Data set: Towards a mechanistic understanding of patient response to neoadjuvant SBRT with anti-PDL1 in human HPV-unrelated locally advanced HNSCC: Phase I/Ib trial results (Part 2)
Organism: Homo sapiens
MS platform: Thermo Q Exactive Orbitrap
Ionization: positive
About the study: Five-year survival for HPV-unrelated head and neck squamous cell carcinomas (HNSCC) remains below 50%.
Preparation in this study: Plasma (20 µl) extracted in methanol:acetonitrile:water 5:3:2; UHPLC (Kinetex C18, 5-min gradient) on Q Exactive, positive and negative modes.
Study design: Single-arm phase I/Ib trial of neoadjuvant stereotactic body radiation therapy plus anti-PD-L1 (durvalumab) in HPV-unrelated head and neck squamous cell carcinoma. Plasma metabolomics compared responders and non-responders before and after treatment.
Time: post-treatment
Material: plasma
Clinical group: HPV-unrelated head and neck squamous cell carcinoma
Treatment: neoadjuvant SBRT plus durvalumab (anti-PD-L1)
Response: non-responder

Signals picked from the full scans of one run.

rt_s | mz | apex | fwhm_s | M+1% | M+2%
41 | 158.117 | 2.6e6 | 2 | 9 | -
41 | 102.128 | 2.2e6 | 2 | - | -
41 | 148.097 | 1.6e6 | 2 | - | -
41 | 119.016 | 1.3e6 | 1 | - | -
41 | 186.112 | 1.3e6 | 1 | - | -
41 | 96.044 | 1.2e6 | 2 | - | -
41 | 229.118 | 1.2e6 | 2 | - | -
41 | 175.108 | 1.1e6 | 2 | - | -
41 | 133.032 | 1.1e6 | 1 | - | -
41 | 152.071 | 1.1e6 | 2 | - | -
41 | 232.154 | 1.0e6 | 1 | - | -
41 | 142.086 | 9.8e5 | 2 | - | -
41 | 231.084 | 9.6e5 | 1 | - | -
41 | 123.044 | 9.1e5 | 2 | - | -
41 | 241.154 | 9.0e5 | 2 | - | -
41 | 191.017 | 8.3e5 | 2 | - | -
41 | 290.159 | 7.8e5 | 1 | - | -
41 | 505.089 | 7.4e5 | 1 | 24 | -
41 | 188.128 | 7.0e5 | 2 | - | -
41 | 585.188 | 6.7e5 | 1 | - | -
41 | 121.966 | 6.7e5 | 1 | - | -
41 | 172.133 | 6.5e5 | 1 | - | -
41 | 192.069 | 5.9e5 | 1 | - | -
41 | 350.084 | 5.7e5 | 1 | - | -
41 | 348.070 | 5.5e5 | 2 | - | -
41 | 147.044 | 5.5e5 | 1 | - | -
41 | 88.112 | 5.3e5 | 1 | - | -
41 | 210.061 | 5.1e5 | 2 | - | -
41 | 122.096 | 4.6e5 | 1 | - | -
41 | 194.117 | 4.6e5 | 1 | - | -
41 | 389.988 | 4.6e5 | 1 | - | -
41 | 148.042 | 4.3e5 | 1 | - | -
41 | 178.086 | 4.3e5 | 1 | - | -
41 | 136.043 | 4.3e5 | 1 | - | -
42 | 166.086 | 1.5e7 | 2 | 8 | -
42 | 120.081 | 6.6e6 | 2 | 8 | -
42 | 98.984 | 2.2e6 | 6 | - | -
42 | 236.998 | 1.1e6 | 2 | - | -
42 | 163.053 | 9.4e5 | 1 | - | -
42 | 153.066 | 6.2e5 | 2 | - | -
42 | 270.958 | 4.9e5 | 2 | - | -
42 | 345.129 | 4.6e5 | 2 | - | -
42 | 188.070 | 5.1e6 | 2 | 13 | -
42 | 205.097 | 4.2e6 | 2 | 11 | -
42 | 435.038 | 5.9e5 | 5 | - | -
42 | 185.983 | 6.9e5 | 1 | - | -
42 | 184.986 | 6.9e5 | 2 | - | -
42 | 135.003 | 6.2e5 | 2 | - | -
42 | 100.011 | 5.4e5 | 2 | - | -
42 | 457.020 | 4.7e5 | 3 | - | -
42 | 175.955 | 4.5e5 | 2 | - | -
43 | 142.948 | 2.0e6 | 2 | - | -
43 | 367.991 | 1.7e6 | 7 | 12 | -
43 | 111.519 | 1.2e6 | 2 | - | -
43 | 164.930 | 1.2e6 | 2 | - | -
43 | 371.997 | 1.1e6 | 8 | - | -
43 | 389.973 | 1.0e6 | 2 | - | -
43 | 258.110 | 9.2e5 | 3 | 9 | -
43 | 102.034 | 8.5e5 | 8 | - | -
43 | 198.097 | 8.3e5 | 2 | - | -
43 | 403.967 | 7.3e5 | 6 | - | -
43 | 167.013 | 6.4e5 | 2 | - | -
43 | 185.115 | 6.4e5 | 2 | - | -
43 | 140.986 | 6.4e5 | 2 | - | -
43 | 227.079 | 6.2e5 | 2 | - | -
43 | 180.904 | 5.2e5 | 2 | - | -
43 | 247.143 | 4.9e5 | 4 | - | -
44 | 607.170 | 9.1e5 | 6 | - | -
44 | 331.045 | 5.9e5 | 8 | - | -
45 | 83.060 | 1.7e7 | 8 | 4 | -
45 | 84.081 | 1.5e7 | 12 | 5 | -
45 | 74.060 | 6.1e6 | 9 | - | -
45 | 177.102 | 9.7e5 | 2 | 10 | -
45 | 212.143 | 5.0e5 | 39 | - | -
45 | 146.027 | 9.0e5 | 4 | - | -
45 | 170.096 | 8.3e5 | 72 | - | -
46 | 160.060 | 4.3e6 | 9 | - | -
46 | 585.188 | 7.7e5 | 8 | 28 | 12
47 | 102.055 | 8.8e5 | 6 | 5 | -
47 | 189.087 | 3.3e6 | 13 | 8 | -
47 | 381.985 | 3.2e6 | 6 | - | -
47 | 235.092 | 2.5e6 | 20 | 9 | 2
47 | 247.092 | 1.1e6 | 12 | - | -
47 | 383.982 | 9.5e5 | 7 | - | -
47 | 642.106 | 8.7e5 | 10 | - | -
47 | 187.071 | 6.6e5 | 13 | 7 | -
47 | 131.533 | 5.0e5 | 5 | - | -
47 | 660.081 | 4.7e5 | 7 | 32 | -
47 | 150.058 | 6.9e5 | 2 | - | -
48 | 370.999 | 5.7e5 | 7 | - | -
48 | 349.017 | 2.7e6 | 17 | - | -
48 | 317.056 | 1.3e6 | 8 | 12 | -
48 | 88.076 | 8.1e5 | 7 | - | -
48 | 342.015 | 6.8e5 | 18 | - | -
48 | 641.108 | 5.2e5 | 8 | - | -
49 | 351.012 | 7.8e5 | 16 | 18 | -
49 | 638.099 | 1.1e6 | 13 | 31 | -
51 | 204.123 | 1.6e6 | 2 | - | -
51 | 169.036 | 9.2e5 | 2 | - | -
52 | 150.058 | 5.4e5 | 2 | - | -
53 | 182.081 | 1.5e6 | 2 | 10 | -
53 | 136.076 | 7.9e5 | 8 | 7 | -
53 | 210.061 | 4.7e5 | 6 | - | -
53 | 177.102 | 4.6e5 | 2 | 13 | -
53 | 130.050 | 9.3e5 | 3 | - | -
53 | 96.044 | 5.3e5 | 2 | - | -
55 | 346.009 | 8.2e6 | 33 | 10 | 2
55 | 350.015 | 4.5e6 | 22 | - | -
59 | 132.102 | 7.8e6 | 12 | 6 | -
59 | 86.096 | 2.6e6 | 12 | - | -
59 | 344.013 | 4.9e5 | 31 | 12 | -
60 | 371.020 | 1.2e6 | 38 | - | -
67 | 80.049 | 3.0e6 | 24 | - | -
70 | 143.040 | 6.9e5 | 46 | - | -
72 | 102.091 | 1.9e6 | 23 | 6 | -
75 | 85.076 | 6.3e5 | 38 | - | -
77 | 174.957 | 9.7e5 | 56 | - | -
81 | 99.512 | 2.4e6 | 55 | - | -
83 | 158.003 | 6.0e5 | 46 | - | -
83 | 144.957 | 1.4e6 | 48 | - | -
83 | 162.967 | 1.2e6 | 45 | - | -
83 | 141.959 | 7.1e5 | 39 | - | -
83 | 116.972 | 5.0e5 | 52 | - | -
83 | 172.956 | 4.4e5 | 40 | - | -
84 | 98.512 | 1.2e6 | 40 | - | -
84 | 100.510 | 9.5e5 | 54 | - | -
84 | 134.972 | 6.1e5 | 47 | - | -
86 | 139.982 | 6.5e5 | 22 | - | -
91 | 166.086 | 3.2e6 | 14 | - | -
92 | 120.081 | 1.6e6 | 13 | 8 | -
95 | 100.076 | 2.2e6 | 18 | 5 | -
95 | 102.091 | 1.6e6 | 17 | - | -
99 | 79.021 | 5.2e5 | 57 | - | -
100 | 163.133 | 1.4e6 | 61 | - | -
100 | 279.159 | 1.2e6 | 64 | 17 | -
101 | 102.128 | 1.4e6 | 2 | 5 | -
101 | 194.118 | 6.3e5 | 2 | - | -
102 | 149.023 | 1.4e6 | 62 | - | -
102 | 175.955 | 1.4e6 | 49 | - | -
102 | 126.972 | 7.0e5 | 52 | - | -
102 | 200.972 | 6.1e5 | 53 | - | -
102 | 158.961 | 5.7e5 | 32 | - | -
102 | 113.964 | 1.2e6 | 40 | - | -
102 | 117.959 | 4.3e5 | 52 | - | -
103 | 116.962 | 1.7e6 | 49 | - | -
103 | 115.964 | 1.1e6 | 52 | - | -
103 | 100.011 | 4.1e6 | 53 | - | -
103 | 153.139 | 6.4e5 | 2 | - | -
103 | 144.982 | 7.5e7 | 1 | 4 | 45
103 | 121.966 | 4.6e6 | 1 | - | -
103 | 103.955 | 3.4e6 | 1 | - | -
103 | 123.964 | 2.1e6 | 1 | - | -
103 | 189.980 | 1.9e6 | 1 | - | -
103 | 105.954 | 1.4e6 | 1 | - | -
103 | 232.154 | 1.3e6 | 1 | 11 | -
103 | 191.978 | 8.4e5 | 1 | - | -
103 | 148.953 | 7.2e5 | 1 | - | -
103 | 145.979 | 4.4e5 | 1 | - | -
104 | 185.128 | 1.4e6 | 1 | 11 | -
104 | 239.148 | 4.7e5 | 1 | - | -
104 | 188.070 | 4.4e7 | 1 | 12 | -
104 | 205.097 | 3.9e7 | 1 | 12 | -
104 | 181.072 | 4.6e6 | 1 | 7 | -
104 | 146.060 | 2.0e6 | 1 | 8 | -
104 | 159.092 | 1.3e6 | 1 | - | -
104 | 144.081 | 1.0e6 | 1 | - | -
104 | 290.159 | 8.3e5 | 1 | - | -
104 | 132.081 | 6.7e5 | 1 | - | -
104 | 308.019 | 6.7e5 | 1 | - | -
104 | 227.079 | 5.4e5 | 1 | - | -
104 | 118.065 | 5.3e5 | 1 | - | -
104 | 307.022 | 5.2e5 | 1 | - | -
104 | 130.065 | 4.6e5 | 1 | - | -
104 | 261.144 | 4.5e5 | 1 | - | -
104 | 185.983 | 7.6e6 | 45 | 4 | -
104 | 139.988 | 7.2e6 | 20 | 4 | 36
104 | 157.988 | 4.6e6 | 13 | 4 | 1
104 | 184.985 | 4.1e6 | 51 | - | -
104 | 186.981 | 1.6e6 | 54 | - | -
104 | 167.999 | 9.8e5 | 16 | - | -
104 | 223.988 | 8.0e5 | 20 | - | -
104 | 195.993 | 7.9e5 | 23 | - | -
104 | 195.113 | 7.1e5 | 2 | - | -
105 | 247.144 | 8.9e6 | 1 | 14 | -
105 | 152.071 | 6.1e6 | 2 | 8 | -
105 | 140.986 | 4.6e6 | 17 | - | -
105 | 154.990 | 2.7e6 | 13 | 3 | -
105 | 182.985 | 2.1e6 | 38 | 5 | -
105 | 246.170 | 9.7e5 | 1 | - | -
105 | 300.159 | 4.9e5 | 1 | - | -
105 | 344.228 | 4.7e5 | 2 | - | -
105 | 135.102 | 4.8e5 | 3 | - | -
106 | 80.049 | 4.8e6 | 7 | 5 | -
106 | 82.065 | 2.1e6 | 7 | - | -
106 | 160.133 | 5.8e5 | 1 | - | -
106 | 79.042 | 5.4e5 | 7 | - | -
106 | 737.619 | 4.3e5 | 1 | - | -
106 | 84.081 | 4.8e7 | 7 | 6 | -
106 | 265.118 | 6.5e6 | 2 | 13 | -
106 | 195.088 | 1.8e6 | 2 | - | -
106 | 114.091 | 4.9e5 | 32 | - | -
106 | 197.128 | 4.4e5 | 2 | - | -
106 | 287.100 | 5.1e5 | 2 | - | -
107 | 180.065 | 1.1e6 | 2 | - | -
107 | 105.033 | 5.8e5 | 2 | - | -
108 | 218.211 | 1.2e6 | 1 | - | -
108 | 286.201 | 8.9e5 | 2 | 17 | -
108 | 211.144 | 9.4e5 | 2 | - | -
108 | 312.216 | 6.3e5 | 2 | 19 | -
109 | 91.006 | 9.3e5 | 11 | - | -
109 | 135.084 | 1.2e6 | 4 | - | -
109 | 310.201 | 9.1e5 | 2 | 21 | -
109 | 90.507 | 8.3e5 | 10 | - | -
109 | 113.017 | 6.9e5 | 11 | - | -
109 | 364.196 | 5.3e5 | 2 | - | -
109 | 156.991 | 3.5e6 | 12 | 4 | -
109 | 199.015 | 3.1e6 | 10 | - | -
109 | 181.014 | 2.7e6 | 8 | - | -
109 | 216.981 | 1.6e6 | 12 | - | -
109 | 288.216 | 1.2e6 | 1 | 19 | -
109 | 226.012 | 1.2e6 | 11 | 6 | 38
109 | 227.010 | 1.0e6 | 11 | 6 | 6
109 | 183.010 | 9.8e5 | 8 | - | -
109 | 134.060 | 8.6e5 | 3 | 8 | -
109 | 183.020 | 5.8e5 | 10 | - | -
109 | 217.979 | 5.7e5 | 11 | - | -
109 | 218.978 | 4.9e5 | 12 | - | -
110 | 84.057 | 5.7e5 | 3 | - | -
110 | 111.519 | 1.5e7 | 13 | - | -
110 | 111.020 | 1.4e7 | 12 | 8 | -
110 | 118.086 | 1.5e6 | 7 | 5 | -
111 | 296.125 | 1.6e6 | 2 | 17 | -
111 | 110.020 | 4.2e6 | 10 | - | -
111 | 213.196 | 1.7e6 | 2 | 15 | -
111 | 246.242 | 1.6e6 | 2 | 13 | -
111 | 158.986 | 1.3e6 | 12 | 5 | -
111 | 215.983 | 1.0e6 | 7 | - | -
111 | 105.953 | 5.4e5 | 2 | - | -
111 | 310.141 | 1.5e7 | 2 | 18 | 2
111 | 112.018 | 5.6e6 | 12 | - | -
111 | 314.232 | 8.8e5 | 2 | 17 | -
112 | 84.057 | 7.7e5 | 2 | - | -
112 | 109.522 | 6.8e5 | 8 | - | -
112 | 131.533 | 4.0e6 | 8 | - | -
112 | 132.531 | 1.6e6 | 8 | - | -
112 | 207.017 | 4.4e5 | 8 | - | -
113 | 316.248 | 2.5e6 | 1 | 16 | -
113 | 114.073 | 7.1e5 | 7 | - | -
113 | 520.339 | 6.5e5 | 6 | 28 | -
113 | 198.017 | 5.6e5 | 8 | - | -
113 | 101.071 | 5.5e5 | 10 | - | -
113 | 132.035 | 4.4e5 | 8 | - | -
114 | 241.227 | 1.7e6 | 3 | - | -
114 | 274.273 | 4.5e6 | 2 | 17 | -
115 | 301.284 | 3.1e6 | 2 | 16 | 3
115 | 342.264 | 4.2e5 | 2 | 27 | -
115 | 144.982 | 2.7e8 | 5 | 4 | 45
115 | 83.060 | 1.2e8 | 9 | 5 | -
115 | 103.955 | 9.6e6 | 5 | 2 | 40
115 | 524.370 | 3.0e6 | 7 | 30 | -
115 | 145.979 | 1.7e6 | 5 | - | -
115 | 97.076 | 1.1e6 | 6 | - | -
115 | 84.057 | 9.9e5 | 5 | - | -
115 | 704.577 | 7.9e5 | 7 | - | -
115 | 147.977 | 7.7e5 | 4 | - | -
115 | 784.584 | 7.4e5 | 7 | - | -
115 | 183.078 | 5.6e5 | 1 | - | -
115 | 290.268 | 5.2e5 | 2 | 19 | -
116 | 758.569 | 3.1e6 | 4 | 47 | -
116 | 518.321 | 1.3e6 | 3 | - | -
116 | 297.645 | 1.0e6 | 3 | 34 | -
116 | 810.600 | 7.4e5 | 4 | 49 | -
116 | 158.998 | 5.0e5 | 3 | - | -
116 | 512.334 | 7.4e5 | 3 | 32 | -
116 | 317.660 | 5.9e5 | 3 | 62 | -
116 | 466.316 | 5.5e5 | 2 | 27 | -
116 | 297.146 | 5.2e5 | 3 | - | -
116 | 230.248 | 8.0e5 | 2 | 16 | -
117 | 496.339 | 4.8e7 | 3 | 26 | 5
117 | 703.574 | 1.8e6 | 7 | - | -
117 | 782.569 | 7.8e5 | 6 | 49 | -
117 | 239.117 | 6.3e5 | 1 | 16 | -
118 | 329.316 | 5.8e5 | 1 | 24 | -
118 | 343.295 | 1.5e6 | 2 | 19 | 2
120 | 522.355 | 6.1e6 | 2 | 29 | -
120 | 304.299 | 5.2e5 | 2 | 22 | -
121 | 424.341 | 4.1e5 | 1 | 27 | 5
122 | 228.195 | 4.9e5 | 2 | 14 | -
123 | 400.341 | 4.2e5 | 1 | 25 | -
136 | 103.955 | 4.7e6 | 15 | - | -
136 | 147.983 | 2.4e6 | 15 | 2 | -
136 | 105.953 | 2.0e6 | 12 | 2 | -
143 | 83.060 | 2.3e6 | 4 | 5 | -
149 | 338.341 | 7.0e5 | 3 | 22 | 3
157 | 758.569 | 5.3e5 | 29 | 50 | 13
197 | 520.339 | 4.6e5 | 14 | 29 | 5
212 | 103.955 | 4.4e5 | 20 | 2 | 42
224 | 105.042 | 8.5e5 | 6 | 4 | -
224 | 102.128 | 4.3e5 | 4 | 6 | -
225 | 144.982 | 1.3e7 | 4 | 4 | 45
225 | 103.955 | 4.6e5 | 3 | - | -
228 | 111.039 | 1.0e6 | 4 | - | -
228 | 95.044 | 4.8e5 | 3 | - | -
228 | 208.039 | 4.7e5 | 4 | - | -
228 | 151.035 | 4.6e5 | 4 | - | -
228 | 123.049 | 4.3e5 | 2 | - | -
228 | 114.017 | 1.3e7 | 4 | - | -
228 | 102.034 | 1.0e7 | 3 | - | -
228 | 205.017 | 8.4e6 | 3 | 5 | -
228 | 109.522 | 7.5e6 | 6 | - | -
228 | 115.015 | 6.5e6 | 4 | - | -
228 | 190.979 | 5.6e6 | 10 | - | -
228 | 116.015 | 4.5e6 | 4 | - | -
228 | 102.509 | 3.5e6 | 5 | - | -
228 | 520.339 | 3.3e6 | 3 | 31 | 6
228 | 94.045 | 3.2e6 | 3 | - | -
228 | 192.976 | 3.0e6 | 10 | 12 | 71
228 | 171.985 | 3.0e6 | 3 | 5 | 55
228 | 93.504 | 2.8e6 | 4 | - | -
228 | 122.547 | 2.7e6 | 3 | - | -
228 | 139.018 | 2.1e6 | 3 | - | -
228 | 524.370 | 1.9e6 | 4 | 32 | -
228 | 167.013 | 1.8e6 | 4 | - | -
228 | 94.502 | 1.5e6 | 2 | - | -
228 | 104.507 | 1.4e6 | 5 | - | -
228 | 288.633 | 1.2e6 | 4 | - | -
228 | 124.956 | 1.2e6 | 18 | - | -
228 | 123.040 | 1.0e6 | 4 | 11 | -
228 | 217.007 | 1.0e6 | 4 | - | -
228 | 546.354 | 9.8e5 | 3 | 30 | -
228 | 114.519 | 9.5e5 | 4 | - | -
228 | 175.980 | 9.4e5 | 4 | - | -
228 | 81.520 | 9.1e5 | 3 | - | -
228 | 703.574 | 8.2e5 | 3 | 47 | -
228 | 102.535 | 7.4e5 | 3 | - | -
228 | 115.516 | 6.4e5 | 4 | - | -
228 | 97.991 | 6.0e5 | 3 | - | -
228 | 784.584 | 4.4e5 | 4 | 45 | -
228 | 164.067 | 4.3e5 | 4 | - | -
228 | 111.521 | 4.3e6 | 2 | - | -
228 | 213.011 | 2.9e6 | 3 | 8 | 53
228 | 163.990 | 2.8e6 | 3 | - | -
228 | 165.991 | 7.6e5 | 6 | - | -
228 | 149.988 | 1.7e6 | 6 | - | -
228 | 758.569 | 1.6e6 | 4 | 48 | 26
228 | 140.951 | 1.5e6 | 9 | - | -
228 | 287.632 | 1.4e6 | 3 | 29 | -
228 | 310.161 | 7.2e5 | 4 | - | -
228 | 185.007 | 6.3e5 | 15 | - | -
228 | 203.021 | 6.1e5 | 3 | - | -
228 | 90.008 | 4.9e5 | 2 | - | -
228 | 300.640 | 4.5e5 | 3 | 51 | -
229 | 207.017 | 8.4e6 | 6 | 7 | 39
229 | 496.339 | 5.5e6 | 3 | 22 | 5
229 | 162.984 | 1.4e6 | 6 | - | -
229 | 182.947 | 1.3e6 | 6 | - | -
229 | 178.991 | 1.1e6 | 18 | - | -
229 | 95.502 | 9.1e5 | 5 | - | -
229 | 223.974 | 8.5e5 | 5 | - | -
229 | 164.981 | 8.4e5 | 7 | - | -
229 | 221.977 | 8.3e5 | 6 | - | -
229 | 406.747 | 7.1e5 | 4 | 43 | -
229 | 165.983 | 6.7e5 | 18 | - | -
229 | 317.659 | 5.7e5 | 3 | - | -
229 | 782.569 | 5.6e5 | 4 | 53 | -
229 | 136.062 | 5.2e5 | 5 | - | -
229 | 211.010 | 4.8e5 | 4 | - | -
229 | 195.020 | 4.6e5 | 17 | - | -
229 | 125.529 | 4.4e5 | 6 | - | -
229 | 145.980 | 4.2e5 | 9 | - | -
229 | 810.600 | 4.2e5 | 4 | - | -
229 | 139.988 | 3.5e7 | 18 | 4 | 38
229 | 131.533 | 3.1e7 | 9 | - | -
229 | 181.014 | 1.4e7 | 15 | 6 | 37
229 | 132.531 | 1.2e7 | 9 | - | -
229 | 208.015 | 9.3e6 | 6 | - | -
229 | 90.507 | 6.7e6 | 7 | - | -
229 | 223.988 | 5.4e6 | 9 | 3 | -
229 | 226.012 | 3.8e6 | 18 | - | -
229 | 132.035 | 3.0e6 | 6 | - | -
229 | 130.522 | 2.8e6 | 6 | - | -
229 | 103.507 | 1.9e6 | 5 | - | -
229 | 296.146 | 1.6e6 | 3 | 34 | -
229 | 133.530 | 1.6e6 | 8 | - | -
229 | 166.988 | 1.3e6 | 5 | - | -
229 | 108.023 | 1.3e6 | 8 | - | -
229 | 132.032 | 1.1e6 | 5 | - | -
229 | 237.020 | 6.3e5 | 9 | - | -
229 | 99.014 | 6.0e5 | 2 | - | -
229 | 481.981 | 5.9e5 | 6 | - | -
229 | 400.763 | 5.8e5 | 4 | 78 | -
229 | 184.946 | 5.8e5 | 5 | - | -
229 | 399.763 | 5.6e5 | 3 | 44 | -
229 | 166.980 | 5.5e5 | 6 | - | -
229 | 192.022 | 5.4e5 | 18 | - | -
229 | 149.953 | 4.9e5 | 16 | - | -
229 | 118.028 | 4.4e5 | 8 | - | -
229 | 134.530 | 4.2e5 | 6 | - | -
229 | 111.020 | 9.8e7 | 17 | - | -
229 | 112.018 | 3.9e7 | 17 | 0 | -
